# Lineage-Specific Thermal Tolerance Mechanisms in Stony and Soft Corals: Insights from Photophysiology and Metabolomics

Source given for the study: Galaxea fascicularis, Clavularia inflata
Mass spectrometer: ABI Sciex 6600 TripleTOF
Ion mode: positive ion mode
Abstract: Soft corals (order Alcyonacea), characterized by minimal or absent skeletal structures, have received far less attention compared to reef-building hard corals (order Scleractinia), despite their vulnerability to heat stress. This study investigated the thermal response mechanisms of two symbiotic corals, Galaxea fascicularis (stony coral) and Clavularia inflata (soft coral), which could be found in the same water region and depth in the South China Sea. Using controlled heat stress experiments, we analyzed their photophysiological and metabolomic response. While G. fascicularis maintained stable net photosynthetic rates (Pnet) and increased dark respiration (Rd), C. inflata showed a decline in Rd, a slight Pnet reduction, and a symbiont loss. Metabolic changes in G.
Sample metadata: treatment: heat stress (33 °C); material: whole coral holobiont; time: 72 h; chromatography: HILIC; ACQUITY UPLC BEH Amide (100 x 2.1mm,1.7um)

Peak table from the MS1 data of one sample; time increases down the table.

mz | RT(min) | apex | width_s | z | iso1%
239.139 | 5.27 | 9.5e6 | 4 | 1 | 14
178.107 | 5.27 | 3.8e6 | 4 | - | -
84.081 | 5.27 | 2.6e6 | 5 | - | -
192.102 | 5.27 | 1.7e6 | 5 | - | -
123.067 | 5.27 | 1.3e6 | 8 | - | -
247.004 | 5.27 | 1.3e6 | 7 | - | -
97.040 | 5.27 | 1.1e6 | 55 | - | -
259.165 | 5.27 | 8.5e5 | 3 | - | -
200.128 | 5.28 | 4.8e6 | 5 | - | -
124.087 | 5.28 | 4.1e6 | 32 | - | -
256.154 | 5.28 | 1.9e6 | 5 | - | -
152.082 | 5.28 | 1.2e6 | 7 | - | -
139.087 | 5.28 | 1.0e6 | 26 | - | -
127.087 | 5.28 | 9.8e5 | 7 | - | -
191.093 | 5.28 | 8.5e5 | 12 | - | -
156.077 | 5.28 | 8.2e5 | 5 | - | -
186.089 | 5.30 | 8.5e6 | 3 | - | -
163.110 | 5.30 | 4.4e6 | 4 | - | -
225.123 | 5.30 | 3.9e6 | 3 | - | -
120.102 | 5.30 | 2.8e6 | 11 | - | -
141.102 | 5.30 | 1.9e6 | 3 | - | -
189.123 | 5.30 | 1.8e6 | 3 | - | -
140.082 | 5.30 | 1.7e6 | 7 | - | -
154.073 | 5.30 | 1.7e6 | 5 | - | -
218.150 | 5.30 | 1.5e6 | 4 | - | -
73.076 | 5.30 | 1.1e6 | 11 | - | -
155.082 | 5.30 | 7.9e5 | 14 | - | -
151.098 | 5.30 | 7.9e5 | 12 | - | -
216.098 | 5.31 | 1.3e7 | 4 | 1 | 10
101.079 | 5.31 | 6.5e6 | 2 | - | -
102.091 | 5.31 | 4.5e6 | 4 | - | -
224.059 | 5.31 | 2.9e6 | 3 | - | -
184.072 | 5.31 | 1.8e6 | 4 | - | -
182.117 | 5.31 | 1.2e6 | 4 | - | -
165.102 | 5.31 | 8.0e5 | 4 | - | -
146.072 | 5.32 | 8.7e6 | 7 | - | -
103.050 | 5.32 | 1.3e6 | 42 | - | -
189.113 | 5.32 | 1.1e6 | 38 | - | -
217.119 | 5.32 | 8.9e5 | 8 | - | -
409.014 | 5.33 | 3.5e6 | 4 | - | -
329.057 | 5.33 | 2.9e6 | 4 | - | -
184.095 | 5.33 | 2.0e6 | 3 | - | -
165.114 | 5.33 | 1.1e6 | 30 | - | -
168.063 | 5.34 | 1.2e7 | 9 | 1 | 8
83.060 | 5.34 | 8.4e6 | 31 | - | -
228.072 | 5.34 | 8.1e6 | 12 | 1 | 16
190.045 | 5.34 | 6.7e6 | 7 | - | -
230.082 | 5.34 | 5.4e6 | 3 | - | -
480.182 | 5.34 | 5.4e6 | 3 | 1 | 26
641.219 | 5.34 | 5.3e6 | 3 | 1 | 31
496.143 | 5.34 | 5.2e6 | 4 | 1 | 32
329.102 | 5.34 | 4.9e6 | 4 | - | -
351.083 | 5.34 | 4.9e6 | 5 | - | -
228.054 | 5.34 | 4.1e6 | 3 | - | -
244.049 | 5.34 | 3.9e6 | 9 | - | -
663.202 | 5.34 | 3.4e6 | 4 | 1 | 44
163.098 | 5.34 | 2.6e6 | 37 | - | -
198.112 | 5.34 | 2.5e6 | 4 | - | -
184.058 | 5.34 | 2.4e6 | 9 | - | -
208.100 | 5.34 | 2.0e6 | 3 | - | -
669.206 | 5.34 | 1.8e6 | 3 | - | -
149.027 | 5.34 | 1.3e6 | 4 | - | -
218.139 | 5.34 | 1.3e6 | 3 | - | -
166.084 | 5.34 | 1.1e6 | 5 | - | -
397.147 | 5.34 | 1.1e6 | 3 | - | -
332.098 | 5.34 | 1.1e6 | 5 | - | -
589.204 | 5.34 | 8.0e5 | 3 | - | -
625.242 | 5.35 | 9.8e6 | 4 | 1 | 56
474.176 | 5.35 | 8.9e6 | 4 | 1 | 24
147.078 | 5.35 | 7.4e6 | 10 | - | -
647.224 | 5.35 | 7.2e6 | 4 | 1 | 51
502.147 | 5.35 | 6.6e6 | 3 | 1 | 46
198.053 | 5.35 | 5.5e6 | 6 | - | -
480.167 | 5.35 | 5.1e6 | 4 | - | -
481.170 | 5.35 | 3.0e6 | 3 | - | -
422.150 | 5.35 | 2.9e6 | 3 | - | -
514.155 | 5.35 | 2.6e6 | 3 | - | -
438.129 | 5.35 | 2.1e6 | 3 | - | -
327.140 | 5.35 | 1.9e6 | 2 | - | -
482.167 | 5.35 | 1.8e6 | 3 | - | -
404.635 | 5.35 | 1.7e6 | 3 | - | -
370.129 | 5.35 | 1.4e6 | 5 | - | -
512.123 | 5.35 | 1.2e6 | 3 | - | -
430.149 | 5.35 | 1.2e6 | 3 | - | -
354.151 | 5.35 | 9.7e5 | 3 | - | -
405.635 | 5.35 | 8.7e5 | 3 | - | -
416.126 | 5.35 | 7.9e5 | 4 | - | -
303.155 | 5.36 | 4.6e6 | 4 | - | -
341.168 | 5.36 | 4.5e6 | 7 | - | -
539.176 | 5.36 | 1.6e6 | 3 | - | -
333.165 | 5.36 | 1.6e6 | 3 | - | -
220.061 | 5.36 | 1.6e6 | 4 | - | -
301.139 | 5.36 | 1.5e6 | 6 | - | -
562.374 | 5.36 | 1.5e6 | 4 | - | -
444.132 | 5.36 | 1.4e6 | 3 | - | -
814.275 | 5.36 | 1.4e6 | 3 | - | -
101.073 | 5.36 | 1.4e6 | 8 | - | -
209.077 | 5.36 | 9.9e5 | 3 | - | -
118.086 | 5.37 | 8.5e6 | 7 | - | -
72.081 | 5.37 | 3.8e6 | 11 | - | -
80.050 | 5.37 | 2.3e6 | 17 | - | -
100.072 | 5.37 | 2.0e6 | 4 | - | -
142.086 | 5.37 | 1.5e6 | 10 | - | -
233.113 | 5.37 | 1.0e6 | 7 | - | -
100.070 | 5.37 | 9.5e5 | 4 | - | -
149.089 | 5.37 | 8.7e5 | 7 | - | -
170.118 | 5.37 | 8.5e5 | 6 | - | -
258.149 | 5.38 | 3.5e6 | 4 | - | -
355.204 | 5.38 | 1.4e6 | 11 | - | -
502.165 | 5.38 | 1.2e6 | 5 | - | -
138.055 | 5.38 | 8.9e5 | 7 | - | -
329.171 | 5.38 | 8.4e5 | 13 | - | -
222.134 | 5.38 | 8.2e5 | 3 | - | -
196.133 | 5.40 | 7.4e6 | 5 | 1 | 14
132.077 | 5.40 | 7.2e6 | 4 | - | -
106.086 | 5.40 | 1.2e6 | 6 | - | -
309.100 | 5.40 | 1.2e6 | 5 | - | -
190.107 | 5.41 | 3.9e6 | 15 | - | -
125.082 | 5.41 | 3.7e6 | 72 | - | -
274.105 | 5.41 | 3.3e6 | 3 | - | -
254.161 | 5.41 | 2.6e6 | 7 | - | -
100.071 | 5.41 | 1.9e6 | 7 | - | -
171.063 | 5.41 | 1.5e6 | 3 | - | -
219.098 | 5.41 | 1.1e6 | 18 | - | -
98.060 | 5.42 | 2.8e6 | 22 | - | -
276.155 | 5.42 | 2.5e6 | 3 | - | -
298.137 | 5.42 | 1.9e6 | 5 | - | -
137.082 | 5.42 | 1.3e6 | 46 | - | -
340.123 | 5.42 | 9.7e5 | 3 | - | -
142.050 | 5.42 | 8.5e5 | 6 | - | -
230.140 | 5.42 | 8.2e5 | 36 | - | -
118.086 | 5.43 | 1.0e7 | 15 | 1 | 6
194.118 | 5.43 | 8.6e6 | 7 | 1 | 14
250.054 | 5.43 | 2.6e6 | 13 | 1 | 26
112.062 | 5.43 | 2.6e6 | 3 | - | -
172.087 | 5.43 | 1.1e6 | 16 | - | -
168.077 | 5.43 | 1.0e6 | 13 | - | -
126.078 | 5.44 | 7.5e6 | 6 | - | -
98.071 | 5.44 | 6.5e6 | 19 | - | -
100.078 | 5.44 | 4.4e6 | 4 | - | -
201.123 | 5.44 | 2.4e6 | 3 | - | -
100.081 | 5.44 | 1.6e6 | 5 | - | -
201.088 | 5.44 | 1.5e6 | 28 | - | -
266.031 | 5.44 | 1.4e6 | 9 | - | -
117.066 | 5.45 | 4.0e6 | 5 | - | -
156.102 | 5.45 | 3.7e6 | 4 | - | -
109.076 | 5.45 | 2.2e6 | 24 | - | -
76.076 | 5.45 | 1.3e6 | 4 | - | -
291.130 | 5.46 | 6.0e6 | 9 | - | -
207.069 | 5.46 | 2.9e6 | 3 | - | -
214.144 | 5.46 | 2.3e6 | 12 | - | -
160.133 | 5.46 | 2.1e6 | 4 | - | -
272.036 | 5.46 | 1.3e6 | 11 | - | -
164.128 | 5.47 | 3.3e6 | 29 | - | -
98.975 | 5.47 | 2.5e6 | 11 | - | -
377.138 | 5.47 | 2.2e6 | 9 | - | -
306.155 | 5.47 | 1.6e6 | 5 | - | -
182.092 | 5.47 | 1.5e6 | 18 | - | -
200.093 | 5.47 | 1.5e6 | 21 | - | -
173.128 | 5.47 | 1.4e6 | 5 | - | -
214.108 | 5.47 | 1.1e6 | 34 | - | -
99.055 | 5.48 | 6.0e6 | 44 | - | -
183.076 | 5.48 | 2.0e6 | 6 | - | -
112.087 | 5.48 | 1.8e6 | 37 | - | -
186.035 | 5.48 | 1.5e6 | 3 | - | -
86.097 | 5.48 | 1.0e6 | 11 | - | -
85.029 | 5.49 | 7.3e6 | 3 | - | -
71.050 | 5.49 | 1.6e6 | 3 | - | -
153.102 | 5.49 | 1.4e6 | 7 | - | -
196.097 | 5.49 | 1.4e6 | 5 | - | -
124.039 | 5.49 | 1.4e6 | 9 | - | -
199.098 | 5.49 | 1.0e6 | 24 | - | -
88.112 | 5.49 | 9.0e5 | 9 | - | -
182.032 | 5.49 | 8.4e5 | 11 | - | -
117.055 | 5.51 | 1.2e7 | 3 | 1 | 8
177.126 | 5.51 | 8.5e6 | 3 | - | -
171.113 | 5.51 | 3.7e6 | 11 | - | -
292.114 | 5.51 | 3.1e6 | 6 | - | -
291.166 | 5.51 | 1.7e6 | 5 | - | -
100.112 | 5.51 | 1.5e6 | 17 | - | -
223.041 | 5.51 | 1.1e6 | 9 | - | -
141.077 | 5.51 | 9.2e5 | 19 | - | -
207.124 | 5.51 | 8.9e5 | 15 | - | -
163.073 | 5.51 | 8.1e5 | 26 | - | -
75.044 | 5.51 | 8.1e5 | 4 | - | -
71.049 | 5.51 | 7.9e5 | 3 | - | -
143.082 | 5.52 | 7.6e6 | 4 | - | -
252.144 | 5.52 | 1.3e6 | 4 | - | -
156.077 | 5.52 | 8.6e5 | 16 | - | -
175.108 | 5.53 | 3.5e6 | 3 | - | -
149.082 | 5.53 | 2.3e6 | 38 | - | -
173.092 | 5.53 | 2.2e6 | 5 | - | -
141.066 | 5.53 | 1.7e6 | 4 | - | -
322.990 | 5.53 | 9.9e5 | 11 | - | -
247.004 | 5.53 | 9.0e5 | 10 | - | -
178.098 | 5.53 | 8.5e5 | 13 | - | -
126.077 | 5.54 | 7.9e6 | 6 | - | -
112.062 | 5.54 | 3.8e6 | 8 | - | -
104.071 | 5.54 | 2.9e6 | 5 | - | -
232.110 | 5.54 | 2.2e6 | 5 | - | -
